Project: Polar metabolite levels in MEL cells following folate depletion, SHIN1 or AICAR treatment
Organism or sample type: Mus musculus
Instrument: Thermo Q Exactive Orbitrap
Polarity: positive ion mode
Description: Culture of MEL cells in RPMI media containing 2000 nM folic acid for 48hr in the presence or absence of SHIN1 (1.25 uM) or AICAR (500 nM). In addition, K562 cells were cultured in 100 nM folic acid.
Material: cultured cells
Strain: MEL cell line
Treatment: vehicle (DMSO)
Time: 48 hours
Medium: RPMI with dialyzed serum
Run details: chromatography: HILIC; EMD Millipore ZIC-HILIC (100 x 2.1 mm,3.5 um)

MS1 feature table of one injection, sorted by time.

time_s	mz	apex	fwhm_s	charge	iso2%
289	420.202	2.1e5	14	-	-
291	245.113	1.6e6	49	-	-
291	464.162	1.5e6	15	1	-
291	362.178	1.3e6	11	1	-
291	176.106	1.2e6	16	-	-
291	171.040	8.9e5	33	-	-
291	365.119	8.8e5	33	-	-
291	347.109	6.5e5	37	-	-
291	174.107	3.9e5	16	-	-
291	227.139	3.6e5	36	-	-
291	199.117	3.2e5	14	-	-
291	496.037	2.9e5	20	-	-
291	229.155	2.3e5	31	-	-
292	264.072	5.9e5	37	-	-
292	388.124	3.5e5	13	-	-
292	202.024	2.9e5	47	-	-
292	553.192	2.7e5	13	-	-
292	539.163	2.6e5	13	-	-
292	202.085	2.5e5	26	-	-
292	513.007	2.4e5	20	-	-
292	214.033	2.4e5	9	-	-
292	290.135	2.4e5	41	-	-
292	315.082	2.4e5	30	-	-
292	416.040	2.2e5	19	-	-
294	368.100	1.3e6	25	-	-
294	140.080	1.3e6	17	-	-
294	158.090	1.3e6	16	-	-
294	497.033	1.2e6	22	-	-
294	178.118	7.6e5	16	-	-
294	114.073	6.5e5	16	-	-
294	124.085	5.7e5	16	-	-
294	367.104	4.1e5	25	-	-
294	453.093	3.9e5	14	-	-
294	282.983	3.7e5	39	-	-
294	424.167	2.5e5	14	-	-
294	242.100	2.1e5	19	-	-
294	512.184	7.0e5	16	1	-
295	249.061	8.5e5	46	-	-
295	287.124	6.7e5	19	-	-
295	188.019	2.6e5	29	-	-
295	773.625	2.6e5	32	-	-
295	156.029	2.5e5	32	-	-
295	502.126	2.5e5	14	-	-
295	191.103	2.1e5	6	-	-
295	496.189	1.0e6	17	-	-
295	493.189	4.0e5	17	-	-
296	400.066	6.3e5	24	-	-
296	252.109	6.3e5	19	-	-
296	554.194	6.2e5	17	-	-
296	128.107	5.7e5	148	-	-
296	414.246	4.8e5	17	-	-
296	216.087	4.3e5	56	-	-
296	438.125	4.1e5	30	-	-
296	320.098	3.6e5	68	-	-
296	814.633	2.3e5	6	-	-
298	165.066	1.1e6	20	-	-
298	231.050	3.4e5	37	-	-
298	423.183	2.4e5	16	-	-
298	511.200	2.8e5	18	-	-
299	223.069	1.5e6	21	1	-
299	176.122	8.6e5	11	-	-
299	120.102	4.5e5	9	-	-
299	129.110	3.7e5	10	-	-
299	240.143	3.6e5	44	-	-
299	176.038	3.4e5	29	-	-
299	261.072	3.2e5	26	-	-
299	256.082	2.3e5	13	-	-
301	396.114	1.5e6	81	-	-
301	265.103	7.4e5	20	-	-
301	273.108	6.2e5	17	-	-
301	126.019	3.3e5	21	-	-
301	177.087	2.9e5	23	-	-
301	252.087	2.9e5	16	-	-
301	172.116	2.8e5	47	-	-
301	90.055	2.7e5	37	-	-
301	213.040	2.3e5	21	-	-
302	275.088	1.9e6	33	-	-
302	343.114	1.7e6	19	1	-
302	204.051	7.9e5	30	-	-
302	262.056	4.6e5	19	-	-
302	186.088	3.7e5	20	-	-
302	251.088	3.2e5	16	-	-
302	784.585	2.5e5	27	-	-
302	345.130	2.3e5	19	-	-
302	290.087	7.1e5	37	-	-
304	197.093	1.1e6	44	-	-
304	231.061	8.4e5	32	-	-
304	255.128	5.9e5	16	1	-
304	146.045	5.8e5	29	-	-
304	409.167	3.8e5	10	-	-
304	214.032	3.2e5	17	-	-
304	141.030	2.9e5	13	-	-
304	484.131	2.1e5	33	-	-
304	394.098	4.4e5	30	-	-
305	270.120	1.9e6	17	1	-
305	241.082	1.6e6	32	-	-
305	187.108	9.7e5	27	-	-
305	118.050	4.9e5	40	-	-
305	222.061	4.1e5	47	-	-
305	136.077	3.5e5	83	-	-
